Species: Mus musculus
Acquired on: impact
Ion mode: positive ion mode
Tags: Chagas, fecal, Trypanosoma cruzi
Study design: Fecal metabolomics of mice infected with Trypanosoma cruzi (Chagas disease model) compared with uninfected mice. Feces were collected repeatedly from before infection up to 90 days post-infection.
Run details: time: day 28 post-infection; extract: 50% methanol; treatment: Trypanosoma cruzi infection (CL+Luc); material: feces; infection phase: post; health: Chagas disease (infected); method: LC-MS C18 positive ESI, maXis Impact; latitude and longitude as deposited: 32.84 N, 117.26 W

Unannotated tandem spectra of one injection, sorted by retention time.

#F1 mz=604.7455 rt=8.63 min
strong (>30%): 117.0936 133.0902 175.1360 177.1153 313.2014 331.2091 369.3531 389.2500 437.2340 447.2949 505.3358 553.3188 563.3743
medium (5-30%): 89.0660 99.0851 115.0801 144.0808 157.1240 233.1775 433.2696 433.7686 462.2780 462.7781 495.2728 506.3375 549.3465 564.3779 578.8640

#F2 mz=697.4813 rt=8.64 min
strong (>30%): 87.0485 99.0851 115.0796 117.0586 117.0946 133.0886 157.1255 175.1343 233.1761 313.1935 389.2150 389.2540 447.2628 447.2911 505.3022 563.3430 621.3822 670.4572 679.4207
medium (5-30%): 89.0642 175.0998 186.1248 291.2188 331.2117 349.1838 371.2352 390.2552 429.2860 503.3124 525.2894 564.3403 622.3887 639.4034 670.9645

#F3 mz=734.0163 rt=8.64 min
strong (>30%): 117.0949 133.0881 157.1116 157.1215 175.1358 233.1778 306.2812 405.2495 447.2920 637.4151 695.4523 732.4601
medium (5-30%): 81.0357 87.0500 99.0850 115.0794 118.0995 131.0731 186.1269 215.1460 234.1815 291.2171 307.2814 313.1996 331.2086 347.2039 389.2463 390.2524 463.2889 505.3336 563.3752 579.3719 621.4176 638.4102 696.4646 699.9604

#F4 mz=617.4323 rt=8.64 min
strong (>30%): 87.0499 89.0665 99.0865 115.0765 117.0960 133.0892 157.1265 175.1357 233.1745 313.2011 331.2145 389.2498 390.2581 426.2466 447.2971 448.2946 481.2611 505.3371 539.3036 542.3357 563.3776 564.3952 597.3482 615.3888 615.7272
medium (5-30%): 144.0809 157.1089 397.2273 482.2649 591.3935 592.0556

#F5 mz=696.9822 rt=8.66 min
strong (>30%): 99.0827 115.0791 117.0578 117.0946 157.1061 157.1234 175.1363 186.1286 233.1772 313.1985 331.2082 389.2172 389.2523 447.2570 447.2894 505.2983 563.3430 621.3809 670.4555 679.4271 693.4698
medium (5-30%): 81.0362 118.0969 133.0915 159.1416 175.1002 234.1792 291.2245 390.2586 506.3031 564.3482 670.9597 680.4116 692.9692 693.9720 694.4664

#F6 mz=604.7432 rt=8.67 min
strong (>30%): 117.0942 133.0901 175.1351 313.1998 331.2112 389.2543 433.2608 437.2333 447.2937 495.2757 505.3327 553.3209 563.3749
medium (5-30%): 89.0642 99.0872 115.0787 144.0776 166.0961 177.1146 375.7266 429.2799 448.2919 462.2894 491.2965 549.3475 554.3152 564.3820

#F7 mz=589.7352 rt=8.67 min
strong (>30%): 117.0939 133.0887 144.0791 175.1369 233.1760 313.1999 331.2071 371.2388 389.2529 393.2094 429.2807 447.2936 451.2519 505.3351 506.3372 509.2968 527.3334 563.3799 567.3346
medium (5-30%): 87.0469 99.0824 157.1065 157.1236 382.2254 390.2571 411.2393 448.2962 469.2887 498.3103 498.8185 556.8559 586.7037 587.5496

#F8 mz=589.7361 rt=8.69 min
strong (>30%): 117.0945 133.0883 175.1347 313.2024 331.2112 371.2424 389.2526 393.2127 447.2967 505.3344 563.3786 567.3358
medium (5-30%): 87.0495 144.0819 157.1087 166.0944 177.1149 353.2101 382.2312 411.2495 429.2823 440.2643 448.3023 451.2509 469.2834 498.3111 509.2911 527.3301 556.3484 564.3749 586.3675 586.7211

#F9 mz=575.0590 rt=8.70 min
strong (>30%): 117.0949 133.0887 175.1368 313.2018 349.1858 389.2519 447.2894 505.3297 563.3845
medium (5-30%): 89.0654 99.0843 115.0763 157.1284 166.0929 177.1151 233.1798 331.2059 332.2117 371.2456 380.2476 390.2535 407.2225 429.2827 448.3051 465.2671 476.8029 503.3160 506.3407 523.3073 534.8393

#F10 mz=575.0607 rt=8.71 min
strong (>30%): 99.0862 117.0950 175.1367 233.1780 349.1838 389.2515 447.2905 505.3296 523.3079 563.3716
medium (5-30%): 81.0368 89.0639 115.0773 133.0912 157.1106 157.1231 177.1178 255.1588 313.1980 331.2150 371.2404 390.2508 407.2250 418.2556 418.7574 429.2853 476.3006 506.3356 572.3650

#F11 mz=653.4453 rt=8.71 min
strong (>30%): 99.0844 115.0797 117.0955 133.0884 144.0809 175.1361 177.1162 233.1790 447.2958 449.2763 579.3759 595.3770 650.0861 650.4283 651.4293
medium (5-30%): 157.1251 166.0935 175.1096 347.2066 389.2419 393.2067 405.2446 419.2543 435.2631 463.3004 505.3423 523.3187 593.3965 609.3850 625.3815 639.3893

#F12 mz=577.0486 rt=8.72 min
strong (>30%): 577.0453
medium (5-30%): 87.0490 117.0946 133.0901 175.1358 331.2110 389.2521 407.2251 418.2550 447.2929 505.3340 563.3712
weak (<5%): 89.0647 99.0848 115.0826 157.1282 233.1773 313.1977 349.1862 371.2325 390.2532 419.2651 448.2963 465.2710 476.3060 506.3489 523.3090 574.3688 574.6987 575.3776

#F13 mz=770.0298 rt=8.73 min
strong (>30%): 99.0845 103.0429 117.0955 175.1365 233.1771 389.2538 447.2951 477.2700 593.3571 651.3911 767.4783
medium (5-30%): 81.0361 87.0490 108.0888 115.0795 133.0901 137.1123 147.0700 157.1079 157.1243 186.1270 205.1088 255.1609 313.1981 361.1832 371.2443 419.2237 505.3293 535.3099 563.3712 621.4152 652.4011 709.4422 766.5175 767.0132 768.4783

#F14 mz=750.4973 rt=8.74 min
strong (>30%): 750.4961
medium (5-30%): 117.0950 175.1357 747.4880 747.8224 748.1526
weak (<5%): 81.0367 87.0490 99.0841 103.0433 115.0787 157.1073 161.0843 179.1001 186.1258 215.1538 233.1801 291.2183 313.2035 331.2107 371.2427 375.2018 389.2515 433.2430 447.2950 491.2845 505.3364 549.3235 563.3771 607.3654 621.4132 665.4109 721.4915 723.4501 748.4901 748.8304

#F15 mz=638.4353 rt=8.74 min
strong (>30%): 115.0805 117.0947 133.0902 157.1256 175.1363 177.1158 233.1767 389.2516 447.2933 505.3346 635.4080 635.7342
medium (5-30%): 81.0365 89.0651 99.0859 313.2025 331.2089 349.1849 377.2213 391.2304 393.2082 405.2410 419.2658 463.2839 509.2957 551.3437 563.3754 567.3324 609.3842 621.4166 623.4024 625.3964 636.3938

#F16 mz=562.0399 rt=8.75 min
strong (>30%): 562.0348
medium (5-30%): 117.0956 133.0905 175.1331 313.2011 363.2010 389.2473 447.2926 505.3382 559.3864
weak (<5%): 87.0481 157.1084 233.1768 273.1754 305.1549 331.2098 367.2217 371.2441 390.2634 396.2408 396.7454 421.2442 425.2623 448.2992 454.2937 454.7932 479.2798 483.8091 537.3217 560.3809

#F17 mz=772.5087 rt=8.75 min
strong (>30%): 772.5086
medium (5-30%): 117.0949 175.1359
weak (<5%): 87.0488 99.0845 103.0445 115.0788 147.0700 157.1079 157.1241 176.1402 186.1272 205.1095 215.1447 233.1799 313.1954 331.2155 361.1833 389.2534 419.2289 447.2915 460.3055 477.2680 505.3341 535.3094 563.3787 593.3541 621.4185 651.3931 652.4017 679.4549 709.4471 710.4425 747.8211 767.4787 768.4753

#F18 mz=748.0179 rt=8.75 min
strong (>30%): 99.0854 103.0421 117.0947 157.1253 175.1366 186.1248 233.1760 389.2516 433.2415 491.2843 549.3271 665.4087
medium (5-30%): 87.0489 108.0906 115.0793 133.0897 157.1068 161.0863 177.1162 215.1459 291.2188 313.2010 331.2126 371.2450 375.2020 434.2479 447.2918 505.3350 563.3842 607.3683 608.3676 723.4479 724.4493 744.4984 744.8433 745.1804

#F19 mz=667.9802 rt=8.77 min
strong (>30%): 117.0941 175.1350 186.1276 233.1778 313.2010 331.2114 389.2502 447.2933 505.3342 563.3759 621.4160
medium (5-30%): 81.0362 87.0482 99.0838 108.0902 115.0785 133.0913 137.1115 157.1065 157.1257 215.1467 255.1581 291.2162 371.2451 390.2556 429.2823 448.2954 506.3348 561.3610 564.3765 622.4199 664.4225

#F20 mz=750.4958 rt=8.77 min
strong (>30%): 750.4942
medium (5-30%): 117.0941 175.1368 747.4848 747.8217 748.1553 748.4880
weak (<5%): 87.0495 99.0844 103.0426 108.0881 115.0791 137.1102 157.1057 157.1256 186.1256 215.1478 233.1783 313.2039 331.2097 371.2361 375.1984 389.2517 433.2397 447.2927 491.2809 505.3360 549.3219 550.3286 563.3730 607.3651 621.4183 665.4061 670.4537 679.4583 723.4543

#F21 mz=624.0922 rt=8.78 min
strong (>30%): 117.0943 133.0885 175.1353 177.1141 389.2488 447.2919 621.0748 622.0278
medium (5-30%): 87.0472 99.0844 115.0782 157.1230 188.1053 255.1599 331.2071 371.2444 375.2318 390.2516 405.2485 415.2566 417.2628 419.2629 491.3006 493.3007 505.3320 549.3532 551.3423 563.3753 579.3729 611.3573 621.4059 622.4133

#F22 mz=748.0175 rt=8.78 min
strong (>30%): 99.0847 103.0428 115.0793 117.0952 157.1243 175.1353 607.3623 744.5037 744.8417 745.0046 745.1792
medium (5-30%): 87.0484 108.0910 118.0987 133.0892 159.1392 161.0859 176.1401 186.1274 233.1782 313.1981 331.2113 375.1996 389.2573 433.2335 447.2953 491.2823 505.3381 549.3298 563.3755 621.4160 665.4076 666.4099 723.4566 744.0085 745.5038

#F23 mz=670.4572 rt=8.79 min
strong (>30%): 670.4569
medium (5-30%): 117.0945 389.2504 447.2923 505.3338 563.3758
weak (<5%): 81.0345 87.0478 99.0843 115.0789 157.1069 157.1260 175.1352 186.1273 215.1472 233.1765 255.1580 313.2006 331.2110 371.2430 387.2347 390.2554 429.2835 445.2801 448.2958 487.3235 503.3155 506.3370 561.3630 564.3774 619.4029 621.4163 622.4245

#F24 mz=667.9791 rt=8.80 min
strong (>30%): 117.0943 157.1248 175.1364 233.1764 331.2105 389.2505 447.2933 505.3344 563.3755 621.4193
medium (5-30%): 81.0360 87.0482 99.0845 108.0899 115.0796 176.1394 186.1279 215.1500 255.1587 273.1706 291.2182 313.1991 329.1964 371.2402 390.2526 429.2783 445.2776 448.2960 506.3354 561.3593 564.3754 622.4210 664.4293 664.7580 665.0914 665.4241

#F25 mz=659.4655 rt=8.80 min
strong (>30%): 99.0847 117.0949 157.1264 175.1364 233.1768 313.1996 389.2532 447.2928 505.3357 563.3771 621.4169
medium (5-30%): 87.0499 108.0896 115.0788 133.0880 186.1281 273.1714 331.2104 371.2392 390.2534 429.2853 445.2832 448.2941 477.2716 487.3226 506.3367 561.3547 564.3747 622.4163 640.0847 640.4262 640.7538 641.0900 655.7571 656.0970 657.0815

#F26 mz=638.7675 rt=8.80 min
strong (>30%): 87.0493 99.0848 117.0939 133.0896 175.1361 233.1760 313.1985 331.2083 371.2426 389.2522 447.2959 481.2611 505.3310 563.3766 597.3482
medium (5-30%): 89.0649 144.0794 157.1263 177.1161 186.1271 426.2515 448.2973 455.2757 484.3021 503.3205 506.3401 539.3007 542.3314 571.3629 621.4222 622.4180 635.4147 635.7582

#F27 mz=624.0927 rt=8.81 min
strong (>30%): 89.0642 115.0778 117.0946 133.0897 157.1244 175.1369 313.1997 331.2096 389.2507 437.2352 447.2942 448.2964 491.3073 495.2794 505.3344 553.3192 563.3724 611.3649 621.4157 622.0297
medium (5-30%): 87.0491 144.0793 177.1136 188.1057 233.1751 371.2376 390.2538 404.2376 433.2659 506.3328 549.3718 564.3846 578.3635 620.7358 622.4260

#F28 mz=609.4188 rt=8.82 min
strong (>30%): 117.0952 133.0894 175.1369 331.2100 389.2549 393.2083 447.2939 505.3335 563.3707 567.3314
medium (5-30%): 89.0648 99.0847 115.0787 157.1270 166.0929 177.1149 233.1749 313.2002 371.2409 411.2454 429.2838 440.2727 448.2977 451.2514 506.3356 509.2942 606.3922 607.4021

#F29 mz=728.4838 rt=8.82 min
strong (>30%): 728.4810
medium (5-30%): 117.0951 175.1353 447.2921
weak (<5%): 99.0848 115.0802 117.0579 133.0888 157.1123 157.1224 175.0987 186.1063 186.1275 233.1430 233.1772 306.2804 313.2022 331.1767 331.2119 371.2360 389.2147 389.2527 447.2623 448.2910 505.3277 506.3018 545.3627 563.3491 621.3880 622.3857 679.4254 699.4792 699.9876 703.4685 703.7938 704.1342

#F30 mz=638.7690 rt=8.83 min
strong (>30%): 87.0481 89.0647 115.0797 117.0954 133.0887 157.1259 175.1343 233.1772 313.2007 331.2087 389.2527 397.2317 447.2967 455.2747 481.2627 505.3334 539.3073 563.3721 564.3777 597.3480 621.4192 635.4193 635.7535
medium (5-30%): 99.0848 484.2989 503.3105 571.8607 600.8787 635.0807

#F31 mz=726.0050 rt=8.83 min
strong (>30%): 115.0797 117.0587 117.0947 157.1256 175.1356 233.1768 389.2154 389.2524 447.2604 447.2922 505.3079 505.3309 563.3610 621.3807 679.4277 722.4901
medium (5-30%): 81.0368 87.0470 99.0841 108.0895 133.0900 175.1002 177.1171 186.1255 215.1406 291.2208 313.2041 331.2104 390.2545 448.2937 564.3501 699.4848 699.9763 703.4587 703.7961 722.9914

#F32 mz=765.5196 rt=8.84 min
strong (>30%): 765.5194
medium (5-30%): 117.0946 175.1358 233.1777 389.2508 447.2958
weak (<5%): 87.0485 99.0838 115.0792 133.0883 157.1068 157.1241 186.1274 313.1994 331.2107 347.2088 371.2436 405.2466 409.2654 438.2892 463.2896 467.3083 496.3348 505.3345 521.3328 525.3557 563.3790 579.3738 621.4183 637.4169 638.4225 679.4572 695.4525 737.5048 753.4973 754.4975

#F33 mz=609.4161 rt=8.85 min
strong (>30%): 89.0646 99.0848 117.0944 133.0880 175.1368 233.1761 313.2007 331.2101 371.2375 389.2544 393.2144 447.2953 498.3111 505.3353 509.2950 563.3758 567.3355
medium (5-30%): 87.0491 166.0935 177.1166 382.2282 411.2520 440.2698 440.7700 448.2988 451.2534 469.2880 469.7928 527.3345 527.8299 564.3807

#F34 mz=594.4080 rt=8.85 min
strong (>30%): 87.0476 89.0637 117.0932 133.0899 175.1354 177.1143 233.1776 331.2090 349.1817 389.2530 407.2261 447.2944 505.3358 523.3121 563.3732 581.3453
medium (5-30%): 99.0839 115.0801 313.2024 371.2443 390.2508 418.2549 448.2919 534.3331 545.3614 591.3692 591.7162 592.3822

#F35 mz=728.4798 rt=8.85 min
strong (>30%): 728.4824
medium (5-30%): 117.0949 175.1360
weak (<5%): 99.0852 115.0792 117.0589 157.1087 157.1254 175.0996 186.1257 206.1417 215.1505 233.1786 244.1664 306.2822 313.1985 331.1740 331.2074 371.2392 389.2157 389.2522 447.2559 447.2928 448.2946 505.2992 505.3398 563.3469 593.3821 621.3865 679.4367 680.4240 699.4740 699.9729 703.8005 704.1258 709.4688

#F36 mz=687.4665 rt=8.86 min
strong (>30%): 89.0652 99.0854 117.0942 133.0900 157.1254 175.1347 177.1156 361.2209 684.9514
medium (5-30%): 87.0500 115.0790 144.0804 166.0944 233.1784 389.2453 391.2349 393.2104 405.2494 435.2570 447.2845 477.2943 491.3125 493.2968 507.3110 521.3320 565.3585 579.3722 623.3970 629.4218 637.4016 653.4091 669.4202 681.4466 684.4518 685.2047 685.4522

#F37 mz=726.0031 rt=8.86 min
strong (>30%): 117.0942 175.1351 233.1758 447.2908 563.3479 722.4929 722.9936
medium (5-30%): 87.0486 99.0849 108.0909 115.0800 117.0585 157.1072 157.1250 175.0992 177.1188 197.1170 291.2236 313.1989 331.2059 389.2518 447.2592 448.2612 505.3164 621.3752 621.4228 674.1116 674.4472 679.4315 680.4448 699.4790 699.9861 703.4551 703.7921 721.9983 723.4962

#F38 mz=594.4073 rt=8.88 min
strong (>30%): 117.0949 133.0894 175.1361 313.2007 331.2102 349.1833 389.2530 418.2558 447.2910 465.2710 476.3006 505.3323 523.3076 563.3740 581.3485
medium (5-30%): 99.0844 115.0789 157.1256 166.0912 177.1141 186.1260 233.1779 371.2433 407.2216 429.2878 448.2966 506.3397 534.3394 564.3824 591.0562 591.8766 592.3823

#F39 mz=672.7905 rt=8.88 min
strong (>30%): 670.4564 670.9592
medium (5-30%): 117.0942 133.0891 175.1365 177.1146 669.4468 669.9509
weak (<5%): 89.0644 99.0835 115.0787 157.1245 233.1771 447.2869 477.3039 609.3818

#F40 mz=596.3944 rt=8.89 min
strong (>30%): 596.3926
medium (5-30%): 117.0954 133.0891 175.1349 313.2000 331.2087 349.1823 371.2430 389.2474 407.2249 418.2531 447.2886 505.3311 563.3691 581.3545
weak (<5%): 87.0496 99.0862 115.0779 157.1237 177.1162 186.1256 233.1774 390.2539 429.2819 448.2918 476.2990 476.7980 506.3329 523.3082 534.3369 564.3796
